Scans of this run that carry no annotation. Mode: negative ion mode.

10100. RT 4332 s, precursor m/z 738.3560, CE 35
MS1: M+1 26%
402.2579=1.00,696.1223=0.28,401.0823=0.20,279.2770=0.19,606.2026=0.18,678.2888=0.17,694.1791=0.09,383.8698=0.09,719.2098=0.06,473.3365=0.06,502.3973=0.05,282.1171=0.05,677.5607=0.05,480.3097=0.05

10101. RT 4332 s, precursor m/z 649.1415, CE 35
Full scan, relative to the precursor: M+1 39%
605.2895=1.00,397.3907=0.07,415.2991=0.06,631.2521=0.05,589.4116=0.03,403.4406=0.03,587.9346=0.03,612.4208=0.02,473.4810=0.02,611.1139=0.02,279.3300=0.02,629.2532=0.01,617.3246=0.01,586.4406=0.01

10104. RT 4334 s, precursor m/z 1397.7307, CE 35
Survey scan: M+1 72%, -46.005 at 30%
1155.9498=1.00,1294.2002=0.48

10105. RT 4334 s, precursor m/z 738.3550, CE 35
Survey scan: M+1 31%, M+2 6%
402.2607=1.00,401.2217=0.44,696.2808=0.24,678.0301=0.18,587.1918=0.16,630.8831=0.13,279.3054=0.11,606.3124=0.11,383.6949=0.09,607.2849=0.08,270.2371=0.07,691.7783=0.07,720.1904=0.07,472.9732=0.06

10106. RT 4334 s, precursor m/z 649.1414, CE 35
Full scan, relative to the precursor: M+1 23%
605.1595=1.00,631.1275=0.05,403.3470=0.04,397.2352=0.03,415.1328=0.03,606.0693=0.03,602.8263=0.03,589.6336=0.02,535.5659=0.02,631.8913=0.02,223.2012=0.02,300.0276=0.02,606.9437=0.02,269.2273=0.01

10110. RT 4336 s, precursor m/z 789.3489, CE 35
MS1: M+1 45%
681.0910=1.00,743.2990=0.44,729.0565=0.15,717.5689=0.15,477.4036=0.12,742.3961=0.12,458.1583=0.10,699.4144=0.09,601.2692=0.08,721.4908=0.08,511.4127=0.07,619.0602=0.06,745.2878=0.06,459.3223=0.06

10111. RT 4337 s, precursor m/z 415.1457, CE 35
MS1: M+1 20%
397.3315=1.00,253.1467=0.87,178.9955=0.46,235.0059=0.44,371.3026=0.27,143.0197=0.27,353.3303=0.19,161.0707=0.18,396.2478=0.16,263.1106=0.14,287.0594=0.13,305.0325=0.12,233.2715=0.10,399.2916=0.10

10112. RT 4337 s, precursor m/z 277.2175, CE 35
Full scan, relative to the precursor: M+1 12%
233.2089=1.00,259.2749=0.36,257.0802=0.10,219.1776=0.06,262.0096=0.06,191.0285=0.04,273.0811=0.04,246.9673=0.04,231.0390=0.04,271.2248=0.03,235.1711=0.03,217.1445=0.03,188.9592=0.03,80.1003=0.02

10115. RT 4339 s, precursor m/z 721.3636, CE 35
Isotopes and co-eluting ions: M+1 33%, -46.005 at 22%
675.1180=1.00,397.1102=0.18,415.2150=0.04

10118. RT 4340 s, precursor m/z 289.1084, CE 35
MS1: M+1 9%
245.0931=1.00,217.1995=0.87,201.1902=0.86,227.1468=0.24,271.1672=0.15,188.9740=0.05,199.1406=0.05,260.9631=0.05,231.0965=0.04,242.0946=0.02,259.0510=0.02,212.2082=0.02,203.0364=0.02,232.8575=0.02

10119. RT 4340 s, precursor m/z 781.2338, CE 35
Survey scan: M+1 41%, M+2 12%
737.2281=1.00,763.3495=0.40,721.2890=0.08,526.3491=0.07,551.2744=0.07,745.3723=0.07,613.4535=0.07,744.5629=0.05,537.3670=0.05,718.6756=0.05,516.2746=0.05,743.1201=0.05,597.7178=0.05,713.5198=0.04

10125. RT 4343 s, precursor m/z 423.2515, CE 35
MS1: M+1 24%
255.2466=1.00,167.0210=0.01

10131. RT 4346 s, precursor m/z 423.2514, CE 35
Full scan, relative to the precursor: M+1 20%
255.2596=1.00,185.0158=0.01

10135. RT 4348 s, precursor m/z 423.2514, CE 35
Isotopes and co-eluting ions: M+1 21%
255.2511=1.00,167.0657=0.02,185.0681=0.01

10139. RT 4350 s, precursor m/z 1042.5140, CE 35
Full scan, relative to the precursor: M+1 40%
306.1434=1.00,980.6025=0.33,979.9651=0.26,1024.6248=0.26,1023.8401=0.21,877.9260=0.21,952.7032=0.19,867.4648=0.18,1001.7981=0.15,714.9027=0.14,322.7739=0.12,698.0229=0.12,888.1141=0.12,998.1746=0.11

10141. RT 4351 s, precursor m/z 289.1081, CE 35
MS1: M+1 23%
245.1311=1.00,217.1806=0.80,201.1437=0.72,227.1050=0.16,271.1896=0.06,199.1846=0.06,189.0740=0.06,230.8588=0.03,229.1119=0.03,261.1414=0.03,259.2199=0.02,215.9641=0.02,175.1905=0.02,203.0555=0.01

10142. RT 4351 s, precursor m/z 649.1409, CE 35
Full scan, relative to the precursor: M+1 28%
606.2784=1.00,604.2057=0.55,605.3268=0.21,561.4333=0.09,627.4774=0.08,565.2463=0.08,471.3844=0.07,631.3196=0.07,633.2690=0.06,585.3868=0.06,636.1268=0.05,329.0946=0.05,569.3967=0.04,610.3054=0.04

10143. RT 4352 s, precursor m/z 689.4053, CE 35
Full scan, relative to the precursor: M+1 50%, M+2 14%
605.3954=1.00,581.0629=0.70,642.8769=0.66,645.3911=0.56,629.5880=0.46,590.1413=0.26,671.1993=0.24,471.0582=0.24,587.1859=0.23,615.6562=0.20,610.2064=0.18,625.1722=0.18,403.3516=0.17,549.5193=0.14

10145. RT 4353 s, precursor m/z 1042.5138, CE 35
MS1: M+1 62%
306.2068=1.00,1024.3539=0.79,934.5343=0.23,983.2482=0.21,801.2837=0.20,644.1535=0.18,588.2784=0.15,546.2026=0.13,1008.8029=0.08,875.3320=0.07,913.7537=0.05

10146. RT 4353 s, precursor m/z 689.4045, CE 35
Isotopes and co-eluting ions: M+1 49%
605.2549=1.00,581.0609=0.92,645.0983=0.57,587.3842=0.41,643.0355=0.33,629.1361=0.28,613.0773=0.27,671.6302=0.24,599.1992=0.21,495.3851=0.20,647.1457=0.15,657.2956=0.15,609.3295=0.13,601.1714=0.12

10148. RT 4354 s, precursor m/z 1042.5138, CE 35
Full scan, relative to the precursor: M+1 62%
306.2443=1.00,1011.3784=0.48,846.6138=0.34,1025.1165=0.32,981.4194=0.30,924.6738=0.29,998.9189=0.28,597.4413=0.26,1007.2620=0.19,996.6427=0.15,712.5914=0.15,722.2695=0.13,306.9580=0.10,927.3195=0.07

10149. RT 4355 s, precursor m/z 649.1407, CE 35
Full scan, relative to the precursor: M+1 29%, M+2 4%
606.1926=1.00,604.3488=0.39,632.7048=0.14,444.3450=0.11,631.4156=0.09,621.9503=0.09,473.3305=0.07,636.1458=0.06,562.0455=0.06,500.3677=0.04,381.1533=0.03,419.3892=0.03,477.3168=0.03,325.2824=0.03

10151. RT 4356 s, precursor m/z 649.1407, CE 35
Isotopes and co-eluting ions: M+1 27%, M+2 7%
605.1885=1.00,627.3806=0.03,633.6474=0.03,631.3032=0.03,602.8531=0.03,589.3407=0.02,613.3431=0.02,519.4687=0.02,385.2599=0.02,580.7661=0.01,564.3821=0.01,327.2260=0.01,493.2999=0.01,534.3830=0.01

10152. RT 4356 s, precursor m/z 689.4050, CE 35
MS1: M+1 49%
580.9622=1.00,605.2269=0.96,645.1745=0.84,642.8503=0.67,539.1303=0.21,657.1819=0.21,652.9966=0.18,334.1062=0.14,587.1818=0.13,646.9042=0.11,661.7339=0.09,625.1698=0.09,558.4936=0.08,597.2028=0.08

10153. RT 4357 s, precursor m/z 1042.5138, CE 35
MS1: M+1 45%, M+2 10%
306.0239=1.00,1010.0826=0.09,734.7537=0.08,712.6447=0.05,1006.5049=0.05,968.1726=0.04,365.9624=0.04,964.2195=0.03,742.5748=0.03,979.8571=0.03,711.6396=0.03,997.9656=0.03,1024.2052=0.02

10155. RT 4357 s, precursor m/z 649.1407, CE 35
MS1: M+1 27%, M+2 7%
606.1470=1.00,604.0770=0.44,631.6713=0.18,587.4050=0.14,473.6810=0.11,573.2209=0.09,542.2758=0.09,630.7886=0.08,606.9440=0.07,589.4514=0.07,632.3937=0.06,320.3196=0.06,565.8343=0.05,497.3297=0.04

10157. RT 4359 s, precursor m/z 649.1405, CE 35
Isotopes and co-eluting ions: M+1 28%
605.1974=1.00,573.5387=0.05,589.4705=0.05,630.5963=0.05,640.0612=0.05,603.1739=0.03,588.3326=0.03,631.3332=0.03,565.0424=0.03,346.3032=0.02,367.2528=0.02,336.2736=0.02,607.5034=0.02,314.1021=0.02

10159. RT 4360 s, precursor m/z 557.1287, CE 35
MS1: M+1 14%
513.1724=1.00,539.4477=0.06,396.6761=0.02,538.5632=0.02,468.9750=0.02,471.2982=0.02,163.0121=0.02,456.9614=0.02,521.5790=0.02,468.0314=0.01,341.0765=0.01,499.3738=0.01,472.4783=0.01,402.8607=0.01

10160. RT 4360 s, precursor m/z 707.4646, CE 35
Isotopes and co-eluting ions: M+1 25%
279.2471=1.00,663.1777=0.38,277.2258=0.33,689.5281=0.13,573.2275=0.10,660.8128=0.09,445.4051=0.06,415.3013=0.06,605.9554=0.05,688.3029=0.05,571.4542=0.04,581.9641=0.04,582.8151=0.04,491.5109=0.03

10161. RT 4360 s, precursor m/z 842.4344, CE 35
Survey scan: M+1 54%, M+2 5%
610.4448=1.00,776.4743=0.44,374.2451=0.43,592.3011=0.31,758.3924=0.23,544.2730=0.14,280.1664=0.13,264.2714=0.13,824.2698=0.08,759.9544=0.07,796.5930=0.06,290.1170=0.06,448.5145=0.06,262.2168=0.06

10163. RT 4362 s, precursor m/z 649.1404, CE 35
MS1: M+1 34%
605.1906=1.00,587.1386=0.03,628.7017=0.03,607.4138=0.03,602.7333=0.03,397.3934=0.02,473.5230=0.02,631.3737=0.01,586.3914=0.01,547.1959=0.01

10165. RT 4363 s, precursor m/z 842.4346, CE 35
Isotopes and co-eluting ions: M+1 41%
610.3110=1.00,776.4532=0.37,592.4467=0.34,758.4042=0.24,264.1742=0.14,249.3001=0.12,374.1282=0.08,356.2479=0.08,279.9972=0.08,824.0460=0.07,526.2142=0.06,796.8994=0.05,448.4178=0.04,516.3666=0.04

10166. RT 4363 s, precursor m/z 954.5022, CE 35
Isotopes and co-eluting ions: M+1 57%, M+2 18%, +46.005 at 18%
867.3934=1.00,936.4510=0.67,849.4367=0.51,910.3905=0.41,325.2577=0.40,822.8753=0.21,823.6082=0.17,561.2278=0.16,543.2128=0.09,692.2618=0.08,587.2674=0.07,893.7856=0.06,308.2370=0.06,893.1377=0.06

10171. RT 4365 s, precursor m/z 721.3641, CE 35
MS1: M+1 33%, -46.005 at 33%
675.1574=1.00,397.2127=0.33,483.2592=0.16,677.6102=0.12,703.5272=0.09,661.7541=0.06,336.3724=0.05,525.1223=0.05,659.7333=0.05,593.0557=0.04,383.4206=0.04,617.0135=0.03,658.7661=0.03,234.9477=0.03

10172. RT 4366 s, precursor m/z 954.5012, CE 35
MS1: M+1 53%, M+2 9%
867.4686=1.00,849.4562=0.64,936.4712=0.63,910.4948=0.37,325.2285=0.24,543.2861=0.11,308.1264=0.09,561.3458=0.08,587.3159=0.07,893.4178=0.07,544.3439=0.06,823.6821=0.06,935.8703=0.06,674.3953=0.05

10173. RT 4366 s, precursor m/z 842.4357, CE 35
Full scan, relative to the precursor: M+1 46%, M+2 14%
610.3044=1.00,776.4820=0.42,592.1895=0.35,758.6395=0.17,824.1924=0.12,356.1656=0.10,280.1064=0.10,374.4163=0.08,454.4355=0.08,262.2717=0.05,732.0080=0.04,560.3547=0.04,810.4831=0.04,708.4161=0.03

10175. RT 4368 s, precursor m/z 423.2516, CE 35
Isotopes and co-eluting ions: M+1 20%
255.2626=1.00,167.0628=0.01

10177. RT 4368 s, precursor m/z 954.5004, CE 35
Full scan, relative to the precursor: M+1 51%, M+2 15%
867.4624=1.00,849.4459=0.57,936.5156=0.56,325.2144=0.39,910.4195=0.32,543.3423=0.18,823.5549=0.18,893.4488=0.08,308.1955=0.07,587.2551=0.07,561.3161=0.05,674.3007=0.05,307.2371=0.05,692.3248=0.05

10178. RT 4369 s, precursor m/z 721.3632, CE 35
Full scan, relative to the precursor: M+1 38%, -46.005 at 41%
675.2451=1.00,397.1687=0.08,685.3179=0.07,674.6269=0.06,484.1951=0.06,677.3355=0.05,703.2463=0.04,563.3369=0.04,636.5880=0.04,299.2999=0.03,653.6355=0.03,585.1507=0.02,642.7551=0.02,289.3405=0.02

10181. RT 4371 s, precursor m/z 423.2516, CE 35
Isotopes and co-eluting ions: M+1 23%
255.2556=1.00,167.0493=0.02,185.0583=0.01

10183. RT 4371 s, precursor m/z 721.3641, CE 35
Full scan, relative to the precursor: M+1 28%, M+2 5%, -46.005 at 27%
675.1236=1.00,397.1638=0.12,484.2676=0.10,677.2228=0.07,702.9448=0.07,415.0713=0.06,605.1968=0.05,685.0792=0.03,647.4221=0.03,659.1406=0.03,354.7944=0.03,399.4613=0.03,559.6977=0.03,613.3908=0.03

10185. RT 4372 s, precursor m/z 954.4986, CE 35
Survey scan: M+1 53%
937.2833=1.00,868.5236=0.77,911.2918=0.42,850.4973=0.40,325.3066=0.38,867.8726=0.22,824.2965=0.16,544.3798=0.14,308.3103=0.12,543.2170=0.12,326.2217=0.08,937.9911=0.07,570.6232=0.06,545.3483=0.06

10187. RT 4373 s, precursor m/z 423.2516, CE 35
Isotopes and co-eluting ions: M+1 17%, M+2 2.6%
255.2286=1.00

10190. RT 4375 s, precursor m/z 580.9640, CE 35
537.2498=1.00,493.4023=0.37,281.0356=0.02,563.2923=0.02,381.2041=0.02,465.3530=0.02,535.0610=0.01,534.1411=0.01,519.7571=0.01,416.1478=0.01

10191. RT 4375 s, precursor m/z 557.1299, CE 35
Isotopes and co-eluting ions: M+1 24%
513.1677=1.00,529.1689=0.04,488.1943=0.03,489.1682=0.02,453.0999=0.02,510.9922=0.02,473.2156=0.02,538.8098=0.02,469.0609=0.02,454.5321=0.02,320.0646=0.02,496.9311=0.02,373.3978=0.02,521.1756=0.01

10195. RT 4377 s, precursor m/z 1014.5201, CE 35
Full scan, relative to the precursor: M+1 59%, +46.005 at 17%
306.1315=1.00,970.2354=0.31,954.2548=0.29,952.4741=0.26,685.0590=0.15,918.6223=0.14,800.0244=0.10,896.3910=0.09,982.3977=0.08,347.1122=0.08,752.0830=0.07,741.3302=0.07,996.2302=0.07,870.0312=0.06

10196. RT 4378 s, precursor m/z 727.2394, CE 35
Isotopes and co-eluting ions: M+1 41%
551.3008=1.00,519.3274=0.17,533.2397=0.14,662.8282=0.09,325.2567=0.07,712.3196=0.05,565.3911=0.05,552.3309=0.03,608.9435=0.03,537.4830=0.03,481.1475=0.03,427.3916=0.03,709.1675=0.03,665.3884=0.02

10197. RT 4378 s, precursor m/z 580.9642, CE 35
537.2685=1.00,493.3301=0.34,563.1485=0.05,534.2917=0.04,381.0340=0.02,416.2958=0.02,542.6177=0.01,509.3923=0.01,519.3919=0.01,331.0347=0.01,281.2278=0.01,535.2438=0.01

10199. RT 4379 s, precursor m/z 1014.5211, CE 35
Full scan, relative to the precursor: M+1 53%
306.0699=1.00,954.2178=0.39,996.7512=0.36,952.5911=0.32,545.0189=0.16,862.1917=0.15,756.8633=0.13,934.7759=0.13,897.9523=0.11,871.4998=0.09,856.7742=0.07,808.4598=0.07,739.4888=0.06,941.0977=0.06

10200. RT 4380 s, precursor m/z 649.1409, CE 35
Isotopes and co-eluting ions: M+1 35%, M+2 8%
606.2481=1.00,604.3711=0.24,605.5861=0.19,603.6439=0.07,327.2874=0.07,632.6119=0.06,517.2618=0.06,577.4346=0.05,518.9933=0.05,641.7982=0.05,568.6153=0.05,633.3613=0.04,614.2993=0.04,356.0171=0.04

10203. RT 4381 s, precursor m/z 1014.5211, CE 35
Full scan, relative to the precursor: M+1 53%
305.9860=1.00,629.5093=0.33,307.0345=0.30,953.2139=0.27,997.4636=0.21,970.6416=0.20,971.4797=0.15,995.1915=0.13,763.1268=0.11,924.9755=0.10,879.1350=0.09,531.9324=0.08,791.1865=0.07,897.7361=0.07

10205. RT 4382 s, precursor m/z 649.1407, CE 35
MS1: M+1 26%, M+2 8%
605.2029=1.00,589.5172=0.04,473.1360=0.03,630.2888=0.03,602.5889=0.03,549.6744=0.02,629.0671=0.02,513.3989=0.02,631.2562=0.02,537.9670=0.02,442.1039=0.02,613.2573=0.01,558.5999=0.01,588.2816=0.01

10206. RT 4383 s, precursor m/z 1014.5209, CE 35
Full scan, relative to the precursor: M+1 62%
306.0350=1.00,970.2306=0.24,896.3923=0.22,952.4575=0.19,996.2786=0.13,817.1638=0.08,448.4987=0.08,994.0432=0.07,850.0492=0.05,929.5996=0.05,553.2618=0.05,966.9752=0.03,511.3519=0.03,671.1359=0.03

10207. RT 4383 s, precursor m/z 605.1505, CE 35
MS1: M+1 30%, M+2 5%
564.2199=1.00,270.0388=0.81,269.0328=0.62,474.1937=0.46,546.2422=0.39,473.0142=0.08,545.5837=0.06,444.1512=0.06,312.1973=0.06,562.1160=0.05,443.1411=0.04,456.3231=0.03,311.1257=0.02,419.0869=0.02

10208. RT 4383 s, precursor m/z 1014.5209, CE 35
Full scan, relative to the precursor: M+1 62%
305.9882=1.00,997.3444=0.85,307.1617=0.79,967.1353=0.37,995.2540=0.28,803.6716=0.27,953.4331=0.22,730.8342=0.17,862.7782=0.13,968.8038=0.10,999.0612=0.09,886.4922=0.09,557.1803=0.08,685.0179=0.08

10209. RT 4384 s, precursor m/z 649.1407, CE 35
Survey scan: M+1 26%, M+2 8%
606.2274=1.00,604.1330=0.29,590.1985=0.08,631.6513=0.07,614.9521=0.06,613.9203=0.06,577.8781=0.06,607.1686=0.05,276.1743=0.04,585.8762=0.03,575.3011=0.03,605.2247=0.03,602.8076=0.03,596.2240=0.03

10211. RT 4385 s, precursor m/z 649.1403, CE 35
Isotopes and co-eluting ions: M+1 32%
605.1417=1.00,630.9668=0.08,588.5790=0.03,587.7106=0.03,585.2672=0.03,613.1905=0.02,353.0015=0.02,544.9633=0.02,259.0999=0.02,470.1046=0.02,491.2955=0.02,601.1154=0.02,547.5306=0.01,589.2596=0.01

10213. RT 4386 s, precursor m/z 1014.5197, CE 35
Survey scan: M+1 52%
306.1250=1.00,997.4491=0.38,641.1733=0.19,953.6934=0.18,970.8289=0.17,896.8374=0.16,486.8268=0.15,524.2816=0.14,886.5901=0.14,620.1614=0.13,716.7999=0.13,925.4935=0.12,879.6387=0.11,288.2652=0.11

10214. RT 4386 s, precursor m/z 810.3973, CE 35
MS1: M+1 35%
537.4643=1.00,272.1343=0.71,791.4630=0.11,681.2530=0.11,765.2497=0.10,306.1244=0.10,455.2107=0.08,765.8766=0.07,792.4520=0.07,778.3632=0.06,750.6346=0.06,480.1992=0.05,676.1003=0.03,713.5671=0.03

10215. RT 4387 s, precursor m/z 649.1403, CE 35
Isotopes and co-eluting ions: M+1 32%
606.2310=1.00,604.3583=0.33,605.5066=0.25,631.4763=0.20,617.8298=0.17,632.3740=0.13,496.3220=0.13,590.2471=0.12,588.4706=0.10,615.4409=0.08,475.2841=0.08,411.3096=0.08,589.3831=0.07,314.2917=0.07

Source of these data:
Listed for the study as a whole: Petroselinum crispum, blank sample
Mass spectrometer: LTQ-FT (Thermo Fisher Scientific)
Run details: treatment: greenhouse grown; tissue: shoot; organism: Petroselinum crispum; cultivar: Paramount
Study: LC-MS analysis of parsley
